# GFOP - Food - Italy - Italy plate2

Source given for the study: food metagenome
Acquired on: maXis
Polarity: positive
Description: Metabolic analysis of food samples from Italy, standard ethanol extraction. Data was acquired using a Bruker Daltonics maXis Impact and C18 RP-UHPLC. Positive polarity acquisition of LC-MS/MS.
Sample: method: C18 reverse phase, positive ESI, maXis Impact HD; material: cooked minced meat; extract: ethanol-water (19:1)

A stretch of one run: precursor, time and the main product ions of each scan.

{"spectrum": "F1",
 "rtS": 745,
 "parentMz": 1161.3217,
 "x": [307.2650, 309.2796, 310.2819, 1157.3188, 1157.8242, 1158.3240, 1158.8326, 1159.3395, 1159.8208, 1161.3223],
 "h": [5, 17, 3, 12, 18, 11, 3, 5, 2, 100]}

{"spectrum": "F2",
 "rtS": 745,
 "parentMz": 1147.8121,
 "x": [309.2835, 1144.8254, 1145.3302, 1147.8102],
 "h": [17, 10, 8, 100]}

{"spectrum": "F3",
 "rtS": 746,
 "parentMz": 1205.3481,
 "x": [135.1147, 265.2526, 307.2666, 308.2704, 309.2797, 310.2805, 914.6302, 915.6305, 1202.3785, 1202.8599, 1203.3750, 1205.3496],
 "h": [1, 1, 2, 1, 15, 3, 1, 1, 2, 1, 1, 100]}

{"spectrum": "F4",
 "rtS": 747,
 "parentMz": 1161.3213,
 "x": [265.2519, 307.2685, 309.2793, 310.2843, 1157.3259, 1157.7484, 1157.8190, 1158.3269, 1158.8307, 1159.3160, 1159.8177, 1161.3221],
 "h": [4, 7, 15, 3, 14, 2, 18, 16, 5, 3, 2, 100]}

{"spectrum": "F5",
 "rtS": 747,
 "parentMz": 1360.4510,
 "x": [265.2531, 309.2808, 310.2831, 1325.9226, 1357.9277, 1358.4700, 1360.4468],
 "h": [3, 32, 11, 2, 2, 4, 100]}

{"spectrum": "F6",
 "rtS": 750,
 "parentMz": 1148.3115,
 "x": [309.2796, 310.2851, 1144.2787, 1145.3177, 1145.8696, 1146.7772, 1148.3137],
 "h": [12, 4, 4, 4, 4, 4, 100]}

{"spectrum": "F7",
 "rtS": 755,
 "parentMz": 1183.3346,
 "x": [109.1028, 247.2460, 265.2573, 307.2667, 308.2654, 309.2786, 310.2862, 1148.3065, 1179.3271, 1179.8441, 1180.3385, 1180.8356, 1181.3575, 1183.3334],
 "h": [1, 1, 1, 2, 1, 11, 2, 1, 1, 1, 1, 2, 1, 100]}

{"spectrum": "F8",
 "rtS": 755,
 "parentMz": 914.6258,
 "x": [309.2776, 310.2822, 914.6279],
 "h": [8, 3, 100]}

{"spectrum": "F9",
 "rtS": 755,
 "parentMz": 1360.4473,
 "x": [265.2513, 309.2787, 310.2808, 311.2872, 1357.4773, 1357.9639, 1358.4865, 1358.9429, 1360.4478],
 "h": [2, 27, 8, 2, 2, 4, 3, 2, 100]}

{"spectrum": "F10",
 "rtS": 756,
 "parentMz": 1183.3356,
 "x": [265.2535, 307.2650, 308.2729, 309.2794, 310.2815, 1179.2876, 1179.8362, 1180.3627, 1180.8606, 1181.3485, 1181.8312, 1183.3354],
 "h": [1, 2, 1, 14, 2, 1, 1, 2, 1, 1, 1, 100]}

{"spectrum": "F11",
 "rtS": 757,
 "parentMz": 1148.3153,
 "x": [283.2623, 309.2794, 310.2821, 1145.3279, 1145.8329, 1148.3110],
 "h": [5, 16, 4, 5, 4, 100]}

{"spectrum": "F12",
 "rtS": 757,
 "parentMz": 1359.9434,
 "x": [309.2807, 310.2841, 311.2885, 353.3072, 1325.4153, 1357.9484, 1359.9498],
 "h": [47, 10, 5, 3, 3, 5, 100]}
